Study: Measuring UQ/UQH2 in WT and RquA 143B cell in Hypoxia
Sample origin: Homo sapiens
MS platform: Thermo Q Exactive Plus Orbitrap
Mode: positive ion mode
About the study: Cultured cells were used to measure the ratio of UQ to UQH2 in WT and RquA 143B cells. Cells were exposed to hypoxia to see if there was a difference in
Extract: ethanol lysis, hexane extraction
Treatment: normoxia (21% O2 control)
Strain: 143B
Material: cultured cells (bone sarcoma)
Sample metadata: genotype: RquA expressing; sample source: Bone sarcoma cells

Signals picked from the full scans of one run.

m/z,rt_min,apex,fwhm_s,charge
726.514,0.74,5.9e5,3,-
818.594,0.74,3.4e5,11,-
753.521,0.74,2.7e5,4,-
784.576,0.74,1.8e6,5,1
795.586,0.74,7.5e5,6,-
767.567,0.74,2.3e5,4,-
832.583,0.74,3.0e5,5,-
909.542,0.74,2.3e5,4,-
783.064,0.74,4.9e5,4,1
814.518,0.74,3.9e5,2,-
808.581,0.75,5.3e6,4,1
783.570,0.75,5.3e6,4,-
756.552,0.75,1.6e6,5,-
796.075,0.75,4.8e5,3,1
755.546,0.75,2.1e5,5,-
741.553,0.75,2.6e5,4,-
714.534,0.75,2.2e5,4,1
944.556,0.76,4.5e5,3,-
702.865,0.76,2.1e6,2,1
838.836,0.76,1.2e6,2,1
974.814,0.76,7.4e5,2,1
986.528,0.76,4.7e5,3,1
692.834,0.76,3.9e5,2,-
896.798,0.76,2.1e5,2,1
782.567,0.76,1.1e7,4,-
850.552,0.76,3.0e6,3,1
634.877,0.76,2.9e6,2,1
770.851,0.76,1.5e6,2,1
876.569,0.76,1.5e6,3,1
906.826,0.76,1.1e6,2,1
757.554,0.76,7.8e5,5,-
624.848,0.76,4.8e5,2,-
760.816,0.76,3.3e5,2,1
828.807,0.76,2.5e5,2,1
802.525,0.76,2.3e5,3,1
798.628,0.76,2.3e5,1,-
918.541,0.76,1.0e6,3,1
752.526,0.76,5.8e5,5,-
740.551,0.76,5.5e5,4,-
754.541,0.76,4.2e5,5,-
644.832,0.76,3.4e5,2,1
945.559,0.76,2.6e5,3,-
712.819,0.76,2.5e5,2,1
815.540,0.76,2.2e5,3,-
728.528,0.77,2.2e5,5,-
790.522,0.77,5.3e5,2,1
743.573,0.77,2.3e5,5,-
892.527,0.78,2.1e5,4,1
866.524,0.79,3.2e5,2,1
798.534,0.79,3.7e6,2,1
772.520,0.79,3.9e5,1,1
824.545,0.80,1.9e6,2,1
760.471,0.80,4.8e5,1,-
790.632,0.80,2.6e5,1,-
632.635,0.81,2.2e5,0,1
800.545,0.82,2.9e5,1,1
761.481,0.82,2.7e5,3,-
678.508,0.83,5.6e5,20,1
790.643,0.83,4.2e5,2,1
760.361,0.83,3.5e5,3,1
760.303,0.83,3.2e5,2,1
727.545,0.83,2.5e5,20,-
824.662,0.83,2.7e5,1,1
884.596,0.84,3.8e5,2,1
773.628,0.84,3.5e5,3,-
776.560,0.84,2.8e5,3,-
612.607,0.84,2.9e5,3,-
726.543,0.85,5.2e5,20,-
760.697,0.85,3.8e5,1,-
800.642,0.85,2.3e5,1,-
760.805,0.85,2.9e5,1,-
840.560,0.85,6.8e5,2,1
751.519,0.87,6.1e5,2,-
773.493,0.87,2.2e5,2,-
796.542,0.87,7.7e5,2,1
761.484,0.88,3.0e5,1,-
705.532,0.88,4.5e5,3,-
752.517,0.89,1.7e6,2,1
705.511,0.89,5.2e5,1,-
797.629,0.89,2.7e5,1,-
796.618,0.89,6.5e5,1,-
761.479,0.89,2.8e5,3,-
814.666,0.91,4.4e5,7,-
708.488,0.91,2.2e6,2,1
705.511,0.93,5.0e5,4,-
664.461,0.93,3.2e6,2,1
761.588,0.95,1.9e7,55,1
860.504,0.95,3.0e5,18,-
760.876,0.95,2.7e5,43,-
735.573,0.95,2.6e6,55,-
730.539,0.95,2.0e6,39,-
814.674,0.95,4.9e5,3,-
790.637,0.95,4.7e5,39,-
722.598,0.95,2.2e5,65,-
731.533,0.95,8.2e5,38,-
814.665,0.95,4.9e5,4,-
799.654,0.95,2.5e5,93,-
620.437,0.96,3.9e6,2,1
786.487,0.97,2.4e5,1,-
817.711,1.01,2.1e5,11,-
760.585,1.01,4.0e7,55,-
786.600,1.01,2.1e7,55,1
768.553,1.01,4.9e6,37,1
746.602,1.01,2.7e6,55,1
720.590,1.01,2.0e6,55,1
763.597,1.01,1.3e6,57,1
692.546,1.01,9.8e5,47,1
736.576,1.01,7.0e5,63,1
627.534,1.01,4.3e5,38,-
837.620,1.01,4.2e5,55,-
705.532,1.01,4.1e5,8,-
760.361,1.01,3.9e5,9,1
816.697,1.01,5.0e5,80,-
760.302,1.01,3.3e5,46,-
761.480,1.01,2.9e5,37,-
688.523,1.02,2.6e5,5,-
644.494,1.05,2.1e5,2,1
760.470,1.09,5.6e5,4,-
600.467,1.09,2.1e5,3,-
750.546,1.12,2.1e5,3,-
719.549,1.13,1.9e6,54,-
760.470,1.16,5.3e5,1,-
663.447,1.17,4.3e5,0,-
702.538,1.18,2.1e5,3,-
658.511,1.21,2.3e5,3,1
760.470,1.23,5.5e5,2,-
718.545,1.23,4.3e6,54,-
612.608,1.24,2.6e5,1,1
614.485,1.25,2.7e5,3,1
760.471,1.27,5.6e5,3,-
776.545,1.31,1.0e6,42,-
664.535,1.31,4.4e5,7,-
786.368,1.32,2.3e5,36,1
663.450,1.33,4.3e5,1,-
647.457,1.33,2.1e5,1,1
777.555,1.35,5.8e5,44,-
647.458,1.35,2.1e5,0,-
716.554,1.36,2.5e5,6,1
614.622,1.37,3.2e5,2,-
612.608,1.37,2.8e5,2,1
817.711,1.41,2.3e5,19,-
665.534,1.42,2.1e5,36,-
663.450,1.43,4.6e5,1,-
632.635,1.44,2.7e5,0,1
612.608,1.44,4.0e5,2,-
628.498,1.46,2.2e5,3,1
614.622,1.51,4.8e5,1,1
613.615,1.51,2.1e5,0,-
757.556,1.53,7.6e5,37,-
603.533,1.54,4.1e5,60,-
760.470,1.54,4.7e5,3,-
794.577,1.54,1.5e6,38,-
838.635,1.54,3.0e5,55,-
744.557,1.54,4.7e6,34,1
756.554,1.54,1.5e6,37,-
664.534,1.54,4.9e5,29,-
790.633,1.54,4.4e5,6,-
764.578,1.54,3.1e5,37,-
760.470,1.61,4.2e5,1,-
647.456,1.62,2.2e5,0,1
790.612,1.66,3.3e5,11,-
632.635,1.72,2.6e5,1,1
817.714,1.73,2.3e5,8,-
807.571,1.74,2.4e6,24,-
795.581,1.74,7.7e5,38,-
690.544,1.75,5.6e5,7,-
806.568,1.78,4.4e6,24,-
691.545,1.80,2.5e5,24,-
612.608,1.89,3.7e5,1,1
614.622,1.89,3.6e5,1,1
764.579,1.89,2.5e5,2,-
647.456,1.92,2.2e5,1,-
764.584,1.93,2.4e5,4,-
832.584,1.93,4.1e6,21,1
704.528,1.95,2.1e5,2,-
704.540,1.98,2.6e5,11,-
764.588,1.98,2.3e5,6,-
704.537,2.06,2.1e5,1,-
764.585,2.07,2.1e5,2,-
707.541,2.09,8.7e6,32,-
728.520,2.09,6.4e5,28,-
764.596,2.09,2.1e5,13,-
706.538,2.09,2.0e7,32,-
729.526,2.10,2.7e5,31,-
708.544,2.11,2.1e6,32,-
804.549,2.12,2.2e5,27,-
612.608,2.16,3.9e5,3,1
614.621,2.16,3.6e5,3,1
709.547,2.16,4.1e5,32,-
776.556,2.16,3.6e5,4,-
816.704,2.17,4.5e5,38,-
790.602,2.18,4.5e5,6,-
776.533,2.18,3.5e5,1,-
632.634,2.18,4.6e5,0,1
630.620,2.18,3.7e5,0,1
776.553,2.21,3.1e5,13,-
790.588,2.21,4.6e5,2,-
783.571,2.21,3.3e6,28,-
752.558,2.21,1.7e6,60,1
782.568,2.22,6.7e6,28,-
